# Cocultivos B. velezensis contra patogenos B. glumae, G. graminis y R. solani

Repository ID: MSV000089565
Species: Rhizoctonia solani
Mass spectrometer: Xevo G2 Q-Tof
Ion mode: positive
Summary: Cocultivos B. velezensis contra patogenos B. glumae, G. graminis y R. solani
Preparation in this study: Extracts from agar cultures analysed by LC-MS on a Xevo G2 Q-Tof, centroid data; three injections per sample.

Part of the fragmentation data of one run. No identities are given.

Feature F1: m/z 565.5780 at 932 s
281.301 [8]
282.286 [100]
283.290 [15]
309.334 [7]
310.318 [99]
311.320 [17]

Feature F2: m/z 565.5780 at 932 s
281.302 [8]
282.286 [97]
283.289 [15]
309.333 [9]
310.318 [100]
311.322 [16]

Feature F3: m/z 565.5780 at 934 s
281.301 [8]
282.287 [97]
283.290 [15]
309.335 [7]
310.318 [100]
311.321 [17]

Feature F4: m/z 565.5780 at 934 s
281.302 [8]
282.287 [100]
283.290 [16]
309.334 [8]
310.318 [98]
311.321 [16]

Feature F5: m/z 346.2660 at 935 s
109.015 [3]
136.024 [4]
148.027 [3]
149.034 [43]
150.040 [10]
151.029 [3]
162.042 [25]
163.049 [3]
346.265 [100]

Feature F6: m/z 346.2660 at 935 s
109.014 [2]
136.026 [2]
148.024 [4]
149.034 [44]
150.039 [9]
162.042 [23]
163.047 [3]
346.264 [100]

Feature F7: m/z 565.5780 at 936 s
281.302 [8]
282.286 [98]
283.290 [14]
309.335 [8]
310.318 [100]
311.321 [16]

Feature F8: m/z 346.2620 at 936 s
109.015 [4]
128.965 [2]
136.026 [4]
148.026 [3]
149.034 [44]
150.039 [9]
162.041 [21]
163.046 [2]
176.059 [3]
204.090 [2]
346.264 [100]

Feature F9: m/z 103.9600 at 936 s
65.039 [15]
66.051 [18]
78.033 [16]
80.053 [16]
92.056 [34]
93.058 [100]

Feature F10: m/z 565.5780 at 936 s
281.303 [10]
282.286 [100]
283.290 [17]
309.333 [8]
310.318 [98]
311.321 [17]

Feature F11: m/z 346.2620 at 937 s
109.013 [6]
136.026 [6]
148.024 [3]
149.034 [40]
150.039 [11]
162.043 [19]
163.047 [5]
176.057 [3]
210.013 [2]
346.264 [100]

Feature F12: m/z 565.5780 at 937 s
281.302 [7]
282.287 [94]
283.288 [13]
309.333 [8]
310.319 [100]
311.321 [14]

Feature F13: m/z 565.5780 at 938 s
281.302 [7]
282.286 [96]
283.289 [15]
309.334 [7]
310.319 [100]
311.321 [17]

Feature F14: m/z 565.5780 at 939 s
281.300 [8]
282.286 [100]
283.289 [16]
309.334 [10]
310.318 [98]
311.320 [16]

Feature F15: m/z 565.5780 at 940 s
281.303 [8]
282.286 [99]
283.291 [15]
309.332 [9]
310.318 [100]
311.322 [17]

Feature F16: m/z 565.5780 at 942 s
281.302 [11]
282.287 [100]
283.290 [16]
309.335 [9]
310.319 [98]
311.322 [15]

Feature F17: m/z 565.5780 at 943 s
281.302 [9]
282.287 [100]
283.290 [17]
309.332 [7]
310.319 [94]
311.322 [14]

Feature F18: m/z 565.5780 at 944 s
281.304 [8]
282.287 [100]
283.289 [16]
309.336 [7]
310.318 [99]
311.321 [17]

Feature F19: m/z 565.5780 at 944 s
281.303 [7]
282.286 [100]
283.289 [16]
309.331 [8]
310.317 [96]
311.322 [16]

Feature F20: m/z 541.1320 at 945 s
541.132 [100]

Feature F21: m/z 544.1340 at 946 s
543.131 [100]
544.130 [64]
544.199 [1]
544.264 [1]

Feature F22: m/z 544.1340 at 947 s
543.131 [100]
544.131 [61]

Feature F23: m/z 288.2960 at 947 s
57.074 [9]
70.067 [39]
88.078 [79]
102.095 [17]
106.089 [100]
118.073 [14]
150.055 [6]
151.023 [8]
179.009 [11]
203.010 [20]
245.269 [10]
248.995 [15]
270.296 [14]
288.299 [37]

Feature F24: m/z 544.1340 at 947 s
543.131 [100]
544.132 [62]

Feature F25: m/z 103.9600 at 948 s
65.042 [14]
66.046 [35]
67.060 [17]
77.038 [21]
79.061 [21]
80.047 [18]
91.058 [17]
92.053 [100]

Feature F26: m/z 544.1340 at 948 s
543.131 [100]
543.203 [1]
544.132 [61]

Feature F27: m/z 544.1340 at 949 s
543.131 [100]
544.132 [63]

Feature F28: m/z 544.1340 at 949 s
543.132 [100]
544.132 [60]

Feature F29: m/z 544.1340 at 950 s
543.131 [100]
544.131 [63]

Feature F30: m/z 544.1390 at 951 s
543.131 [100]
543.190 [1]
544.132 [64]

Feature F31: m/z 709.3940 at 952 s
149.048 [92]
201.070 [100]
283.248 [60]
321.164 [75]
323.181 [78]
325.178 [55]
368.163 [52]
456.324 [72]
499.391 [52]
539.498 [78]
564.528 [72]
601.865 [63]
676.479 [73]
693.488 [60]

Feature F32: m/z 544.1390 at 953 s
543.132 [100]
544.132 [63]

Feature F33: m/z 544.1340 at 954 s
205.200 [1]
544.132 [100]

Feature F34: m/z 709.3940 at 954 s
95.093 [30]
177.045 [33]
185.095 [86]
188.154 [34]
214.074 [57]
237.085 [66]
239.083 [46]
354.343 [31]
372.729 [53]
405.362 [100]
454.321 [47]
471.320 [52]
653.199 [35]
707.490 [41]

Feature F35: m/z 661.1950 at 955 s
239.079 [1]
241.077 [1]
407.323 [1]
617.464 [1]
661.197 [100]

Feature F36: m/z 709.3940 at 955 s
69.048 [77]
139.114 [31]
146.091 [32]
171.027 [32]
188.038 [38]
191.131 [39]
237.088 [100]
239.086 [35]
244.046 [71]
311.083 [37]
318.133 [35]
328.098 [43]
641.526 [64]
659.357 [76]

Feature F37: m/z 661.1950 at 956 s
159.125 [1]
237.085 [2]
238.090 [1]
239.078 [1]
240.083 [1]
254.068 [1]
260.943 [1]
383.154 [1]
413.257 [1]
627.445 [1]
661.197 [100]

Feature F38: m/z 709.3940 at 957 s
74.054 [31]
99.046 [33]
123.123 [57]
198.048 [100]
207.065 [60]
236.057 [34]
237.086 [51]
420.260 [39]
541.165 [44]
580.378 [44]
622.138 [47]
628.315 [43]
641.544 [39]
709.386 [43]

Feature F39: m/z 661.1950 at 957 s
120.083 [1]
175.137 [1]
207.070 [1]
237.085 [1]
239.080 [1]
252.195 [1]
351.283 [1]
383.141 [1]
437.319 [1]
456.894 [1]
471.363 [1]
583.051 [1]
632.033 [2]
661.197 [100]

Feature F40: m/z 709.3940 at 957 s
74.050 [32]
105.099 [24]
137.042 [33]
174.127 [38]
299.064 [29]
335.327 [28]
410.910 [38]
456.186 [100]
537.365 [41]
543.382 [23]
554.329 [29]
566.268 [69]
646.462 [25]
707.521 [33]

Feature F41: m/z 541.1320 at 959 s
541.132 [100]

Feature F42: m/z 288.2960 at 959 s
69.073 [5]
70.070 [13]
88.078 [100]
106.091 [62]
148.094 [7]
205.025 [5]
244.279 [6]
270.278 [6]
271.297 [6]
288.299 [43]

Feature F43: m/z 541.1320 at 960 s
285.056 [1]
541.133 [100]

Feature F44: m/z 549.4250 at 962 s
81.074 [27]
85.106 [14]
95.089 [51]
109.106 [37]
127.118 [48]
128.124 [13]
137.141 [13]
155.147 [60]
298.356 [51]
299.361 [21]
355.292 [100]
378.278 [12]
383.324 [42]
449.258 [13]

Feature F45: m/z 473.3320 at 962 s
130.996 [6]
132.003 [38]
134.003 [9]
199.058 [7]
200.068 [100]
201.068 [10]
202.066 [35]
267.125 [10]
269.124 [5]
473.331 [49]

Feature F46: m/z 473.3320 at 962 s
130.996 [6]
132.004 [33]
134.002 [14]
199.059 [9]
200.068 [100]
201.068 [11]
202.066 [35]
267.125 [12]
268.128 [4]
269.125 [5]
473.332 [47]

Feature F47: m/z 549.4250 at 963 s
71.091 [53]
81.074 [29]
95.089 [22]
108.056 [17]
109.104 [38]
137.131 [21]
155.149 [100]
298.348 [53]
298.362 [19]
355.288 [67]
356.284 [21]
377.273 [34]
383.317 [27]
418.269 [19]

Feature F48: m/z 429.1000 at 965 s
73.051 [42]
73.062 [9]
81.072 [9]
95.093 [8]
119.087 [24]
131.042 [8]
147.070 [100]
149.046 [20]
312.306 [9]
324.995 [46]
325.995 [19]
341.024 [8]
387.348 [9]
422.049 [9]

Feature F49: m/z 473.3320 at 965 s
130.995 [5]
132.004 [28]
134.002 [9]
199.061 [8]
200.068 [100]
201.067 [12]
202.066 [35]
267.124 [10]
269.122 [5]
473.331 [47]

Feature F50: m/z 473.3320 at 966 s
130.996 [7]
132.004 [39]
134.003 [11]
199.060 [10]
200.068 [100]
201.069 [12]
202.066 [41]
267.124 [8]
268.130 [4]
269.129 [5]
473.330 [54]

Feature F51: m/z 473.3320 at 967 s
130.993 [6]
132.004 [34]
134.002 [10]
199.060 [6]
200.068 [100]
201.070 [9]
202.066 [33]
267.123 [9]
268.131 [4]
269.122 [4]
473.331 [47]

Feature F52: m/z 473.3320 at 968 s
130.996 [5]
132.004 [32]
134.001 [10]
199.058 [7]
200.068 [100]
201.064 [8]
202.066 [30]
267.124 [11]
268.130 [4]
473.331 [50]

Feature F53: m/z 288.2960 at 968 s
70.070 [48]
71.073 [9]
88.079 [100]
91.056 [5]
106.092 [95]
151.121 [9]
151.138 [14]
179.006 [7]
216.178 [7]
248.986 [14]
250.980 [10]
270.279 [9]
270.292 [16]
288.295 [44]

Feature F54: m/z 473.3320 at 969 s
130.997 [5]
132.004 [31]
132.997 [4]
134.003 [11]
199.059 [9]
200.067 [100]
201.070 [8]
202.066 [27]
267.124 [9]
268.127 [4]
473.333 [50]

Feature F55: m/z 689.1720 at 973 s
632.345 [1]
648.363 [1]
689.173 [100]

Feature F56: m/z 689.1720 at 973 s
343.017 [1]
632.347 [1]
648.375 [2]
689.172 [100]

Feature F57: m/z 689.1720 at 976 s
75.048 [1]
149.054 [2]
312.294 [1]
576.280 [1]
616.291 [1]
632.338 [13]
633.316 [1]
633.344 [1]
634.339 [4]
635.333 [1]
648.369 [10]
649.368 [3]
650.374 [8]
689.171 [100]

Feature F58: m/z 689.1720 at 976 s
101.073 [1]
177.097 [2]
199.026 [1]
204.013 [1]
514.342 [3]
576.278 [2]
608.330 [1]
632.340 [12]
633.336 [5]
634.345 [5]
648.368 [16]
649.375 [7]
650.373 [8]
689.171 [100]

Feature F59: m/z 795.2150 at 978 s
198.043 [1]
675.493 [2]
735.521 [5]
736.523 [2]
737.533 [2]
795.218 [100]

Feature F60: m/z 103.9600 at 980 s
65.042 [87]
74.002 [34]
77.041 [53]
78.038 [56]
79.062 [36]
79.990 [54]
92.047 [24]
92.055 [100]
93.057 [54]

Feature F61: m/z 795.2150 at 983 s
198.042 [1]
200.063 [1]
540.956 [1]
675.508 [1]
735.526 [4]
736.539 [2]
737.521 [2]
795.217 [100]

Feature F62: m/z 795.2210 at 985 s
132.003 [1]
200.067 [1]
260.087 [1]
328.189 [1]
396.205 [1]
675.504 [3]
676.514 [2]
677.505 [1]
735.523 [10]
736.514 [2]
736.547 [1]
737.529 [4]
738.518 [1]
795.218 [100]

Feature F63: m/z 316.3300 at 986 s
70.069 [20]
85.100 [7]
88.079 [100]
89.082 [8]
90.025 [7]
106.092 [79]
172.119 [8]
212.155 [37]
296.264 [5]
298.304 [7]
298.315 [20]
299.314 [11]
313.698 [6]
316.326 [88]

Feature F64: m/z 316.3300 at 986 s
70.066 [33]
71.091 [7]
73.093 [4]
85.104 [5]
88.078 [100]
89.081 [10]
102.095 [6]
106.091 [88]
107.062 [5]
298.321 [17]
300.318 [5]
316.331 [76]

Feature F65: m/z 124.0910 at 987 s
81.058 [19]
83.064 [32]
93.052 [7]
94.069 [8]
107.066 [19]
110.066 [6]
124.092 [100]

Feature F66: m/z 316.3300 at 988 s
70.068 [46]
71.068 [7]
88.079 [100]
89.081 [8]
102.093 [9]
102.103 [4]
106.089 [68]
144.083 [8]
298.317 [23]
298.332 [6]
299.323 [17]
316.330 [57]

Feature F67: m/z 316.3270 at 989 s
70.069 [18]
88.080 [100]
102.096 [11]
106.090 [46]
116.058 [12]
213.112 [5]
271.168 [4]
298.316 [19]
316.327 [39]

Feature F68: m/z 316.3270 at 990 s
70.069 [30]
71.071 [10]
71.091 [10]
88.080 [94]
102.094 [20]
106.088 [61]
107.089 [13]
213.118 [9]
236.109 [9]
237.119 [6]
254.299 [5]
298.313 [12]
298.340 [6]
316.330 [100]

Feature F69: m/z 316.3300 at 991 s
70.067 [20]
88.079 [100]
102.098 [4]
104.052 [5]
106.091 [43]
213.123 [8]
254.288 [7]
298.320 [20]
299.329 [7]
316.328 [52]

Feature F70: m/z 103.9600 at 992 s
65.044 [23]
79.040 [10]
79.058 [11]
81.071 [10]
82.069 [11]
92.053 [100]
93.061 [89]

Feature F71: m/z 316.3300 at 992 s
68.050 [4]
70.070 [37]
71.071 [7]
88.079 [73]
102.092 [25]
106.091 [80]
107.095 [7]
213.123 [5]
261.146 [4]
270.281 [4]
275.079 [5]
298.314 [40]
299.329 [9]
316.326 [100]

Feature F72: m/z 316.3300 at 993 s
70.068 [52]
85.105 [8]
88.079 [97]
95.077 [5]
102.094 [13]
106.090 [78]
237.118 [9]
273.302 [9]
298.319 [25]
298.342 [10]
299.328 [7]
316.330 [100]

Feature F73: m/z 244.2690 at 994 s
83.063 [6]
107.064 [11]
124.091 [100]
148.091 [11]

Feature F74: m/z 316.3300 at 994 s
70.067 [35]
71.087 [5]
85.104 [10]
88.079 [84]
102.095 [20]
106.090 [46]
107.092 [5]
122.933 [4]
173.096 [3]
213.118 [12]
246.092 [6]
272.305 [9]
298.313 [14]
316.329 [100]

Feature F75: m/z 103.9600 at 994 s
65.042 [40]
67.060 [14]
68.051 [7]
77.044 [28]
78.037 [9]
79.059 [15]
80.053 [14]
89.041 [16]
92.052 [50]
93.061 [100]

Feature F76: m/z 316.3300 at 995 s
70.068 [33]
85.103 [5]
88.078 [77]
89.086 [7]
102.096 [19]
106.090 [71]
107.096 [6]
213.120 [8]
236.113 [10]
244.077 [9]
273.139 [7]
298.319 [17]
299.318 [6]
316.326 [100]

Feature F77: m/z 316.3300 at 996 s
70.068 [37]
71.071 [6]
85.103 [6]
88.080 [100]
89.079 [8]
102.091 [5]
106.088 [77]
136.072 [5]
198.086 [4]
254.280 [6]
298.320 [41]
299.324 [9]
300.326 [4]
316.329 [75]

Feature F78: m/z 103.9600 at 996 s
65.044 [16]
66.050 [18]
67.055 [14]
69.055 [11]
78.037 [26]
79.059 [31]
80.053 [14]
92.054 [100]
93.062 [73]

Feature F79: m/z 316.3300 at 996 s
70.071 [19]
85.105 [6]
88.079 [100]
106.088 [76]
107.093 [15]
190.072 [7]
236.114 [8]
298.320 [28]
299.327 [4]
300.139 [7]
316.327 [73]

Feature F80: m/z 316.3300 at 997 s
70.069 [33]
71.090 [7]
88.079 [82]
89.085 [4]
102.095 [10]
103.089 [5]
106.090 [90]
212.115 [4]
213.109 [5]
273.305 [6]
298.320 [24]
302.204 [7]
316.327 [100]

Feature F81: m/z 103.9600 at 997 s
65.043 [49]
66.050 [18]
67.046 [7]
77.044 [26]
80.050 [11]
89.041 [9]
91.043 [8]
92.053 [100]
93.061 [59]

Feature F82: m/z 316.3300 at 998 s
70.068 [27]
85.101 [7]
88.080 [100]
89.084 [5]
102.096 [14]
106.076 [11]
106.091 [57]
213.120 [8]
235.103 [4]
236.117 [7]
298.314 [28]
299.327 [8]
316.329 [71]

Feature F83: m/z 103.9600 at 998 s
65.042 [24]
66.054 [7]
77.042 [17]
79.059 [16]
92.052 [100]
93.057 [58]
93.064 [19]

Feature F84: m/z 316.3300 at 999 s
57.073 [7]
70.068 [49]
71.088 [6]
88.079 [100]
91.058 [7]
102.090 [22]
106.091 [68]
185.089 [5]
194.101 [10]
213.114 [5]
298.313 [18]
298.854 [8]
299.325 [8]
316.330 [89]

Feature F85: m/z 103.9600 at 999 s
65.041 [33]
66.053 [15]
77.042 [19]
78.036 [8]
79.058 [19]
80.049 [14]
91.049 [6]
92.052 [100]
93.062 [53]

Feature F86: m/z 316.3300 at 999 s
70.068 [56]
71.089 [10]
88.080 [100]
89.083 [4]
102.097 [15]
106.089 [52]
237.125 [5]
272.306 [6]
273.131 [5]
298.318 [38]
299.327 [14]
313.086 [5]
316.328 [91]

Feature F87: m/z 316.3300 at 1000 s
70.069 [49]
88.079 [92]
89.081 [5]
90.927 [4]
102.095 [20]
106.090 [58]
128.070 [7]
132.071 [5]
213.123 [4]
237.116 [9]
272.302 [8]
298.320 [23]
299.336 [8]
316.329 [100]

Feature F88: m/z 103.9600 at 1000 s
56.994 [10]
65.041 [52]
66.046 [10]
66.054 [10]
67.043 [33]
67.061 [16]
77.040 [57]
79.058 [12]
80.055 [28]
81.062 [17]
92.053 [66]
93.059 [100]

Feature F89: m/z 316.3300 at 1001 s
70.069 [23]
71.090 [7]
88.079 [80]
102.099 [27]
106.089 [75]
107.093 [6]
186.104 [5]
226.241 [8]
298.317 [16]
299.322 [9]
316.328 [100]

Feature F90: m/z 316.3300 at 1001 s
70.069 [26]
71.089 [7]
85.106 [11]
88.080 [96]
89.087 [11]
102.095 [28]
106.090 [79]
298.315 [38]
299.321 [6]
316.330 [100]

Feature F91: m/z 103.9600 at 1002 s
65.035 [20]
65.043 [50]
66.056 [8]
67.062 [10]
75.938 [7]
77.043 [19]
78.038 [25]
79.058 [15]
80.053 [51]
89.045 [7]
91.045 [18]
92.053 [100]
93.063 [42]
